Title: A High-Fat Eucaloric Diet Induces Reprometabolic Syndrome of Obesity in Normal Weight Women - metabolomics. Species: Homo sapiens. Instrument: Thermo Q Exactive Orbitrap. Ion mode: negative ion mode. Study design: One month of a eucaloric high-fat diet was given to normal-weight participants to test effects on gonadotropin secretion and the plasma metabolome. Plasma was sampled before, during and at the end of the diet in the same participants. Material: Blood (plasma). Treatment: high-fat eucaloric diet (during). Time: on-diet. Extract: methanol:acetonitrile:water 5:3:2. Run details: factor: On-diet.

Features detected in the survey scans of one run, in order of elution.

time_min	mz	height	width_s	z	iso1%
1.59	400.889	2.3e4	4	-	-
1.59	736.756	2.2e4	2	-	-
1.59	568.811	2.1e4	2	-	-
1.59	113.018	2.1e4	2	-	-
1.60	388.889	1.9e5	4	-	-
1.60	378.886	1.0e5	4	-	-
1.60	472.850	7.7e4	4	-	-
1.60	600.781	3.4e4	3	-	-
1.60	462.847	3.1e4	4	-	-
1.60	540.820	2.3e4	4	-	-
1.60	662.777	1.9e4	2	-	-
1.60	364.870	3.2e5	4	-	-
1.60	236.939	2.8e5	4	-	-
1.60	404.863	1.7e5	3	-	-
1.60	516.819	1.2e5	3	-	-
1.60	538.822	1.1e5	4	-	-
1.60	448.832	1.1e5	3	-	-
1.60	470.834	9.6e4	4	-	-
1.60	554.796	9.1e4	3	-	-
1.60	213.085	8.3e4	15	-	-
1.60	366.868	6.4e4	3	-	-
1.60	488.824	6.3e4	3	-	-
1.60	198.945	5.5e4	4	-	-
1.60	638.757	5.4e4	3	-	-
1.60	434.855	5.3e4	4	-	-
1.60	310.898	5.1e4	4	-	-
1.60	338.874	4.4e4	2	-	-
1.60	226.936	3.9e4	4	-	-
1.60	706.744	3.8e4	3	-	-
1.60	532.793	3.8e4	2	-	-
1.60	518.817	3.5e4	3	-	-
1.60	450.830	3.4e4	3	-	-
1.60	158.990	3.4e4	5	-	-
1.60	390.887	2.7e4	3	-	-
1.60	556.793	2.6e4	2	-	-
1.60	654.730	2.6e4	2	-	-
1.60	490.821	2.4e4	2	-	-
1.60	516.839	2.3e4	2	-	-
1.60	219.963	2.1e4	4	-	-
1.60	640.755	2.1e4	2	-	-
1.60	398.878	2.1e4	3	-	-
1.60	380.884	2.1e4	3	-	-
1.60	532.814	2.0e4	2	-	-
1.60	254.906	2.0e4	3	-	-
1.60	474.847	1.9e4	2	-	-
1.60	458.782	1.7e4	2	-	-
1.60	140.979	1.5e4	8	-	-
1.60	186.976	1.5e4	2	-	-
1.60	158.006	1.5e4	6	-	-
1.61	320.901	2.9e5	4	1	5
1.61	252.914	2.4e5	3	-	-
1.61	296.883	2.3e5	3	-	-
1.61	336.875	2.0e5	3	-	-
1.61	386.873	9.8e4	4	-	-
1.61	420.837	8.4e4	2	-	-
1.61	380.844	7.4e4	3	-	-
1.61	486.809	6.2e4	3	-	-
1.61	570.770	5.3e4	3	-	-
1.61	298.881	5.1e4	3	-	-
1.61	406.861	3.7e4	3	-	-
1.61	502.782	3.2e4	2	-	-
1.61	314.917	3.0e4	4	-	-
1.61	158.969	2.6e4	5	-	-
1.61	422.835	2.6e4	3	-	-
1.61	504.798	2.5e4	2	-	-
1.61	374.821	2.5e4	4	-	-
1.61	382.842	2.3e4	2	-	-
1.61	394.860	2.3e4	2	-	-
1.61	472.833	2.0e4	2	-	-
1.61	488.806	1.9e4	2	-	-
1.61	442.840	1.9e4	3	-	-
1.61	464.806	1.8e4	2	-	-
1.61	416.863	1.7e4	2	-	-
1.61	442.809	1.7e4	2	-	-
1.61	73.015	1.5e4	8	-	-
1.62	212.921	2.1e5	4	-	-
1.62	218.963	1.6e5	16	-	-
1.62	168.951	1.5e5	5	-	-
1.62	318.885	1.4e5	4	-	-
1.62	334.860	1.1e5	3	-	-
1.62	302.912	9.9e4	6	-	-
1.62	268.888	9.6e4	3	-	-
1.62	402.847	8.1e4	3	-	-
1.62	229.059	5.9e4	4	-	-
1.62	352.849	5.1e4	3	-	-
1.62	118.929	4.9e4	5	-	-
1.62	418.821	4.5e4	3	-	-
1.62	306.834	3.6e4	4	-	-
1.62	184.925	3.5e4	5	-	-
1.62	93.008	3.5e4	3	-	-
1.62	214.919	3.5e4	3	-	-
1.62	254.912	3.4e4	3	-	-
1.62	129.975	3.0e4	6	-	-
1.62	268.878	2.6e4	5	-	-
1.62	238.938	2.5e4	3	-	-
1.62	332.901	2.3e4	5	-	-
1.62	106.013	2.0e4	8	-	-
1.62	270.886	1.7e4	2	-	-
1.62	348.875	1.7e4	3	-	-
1.62	142.025	1.7e4	8	-	-
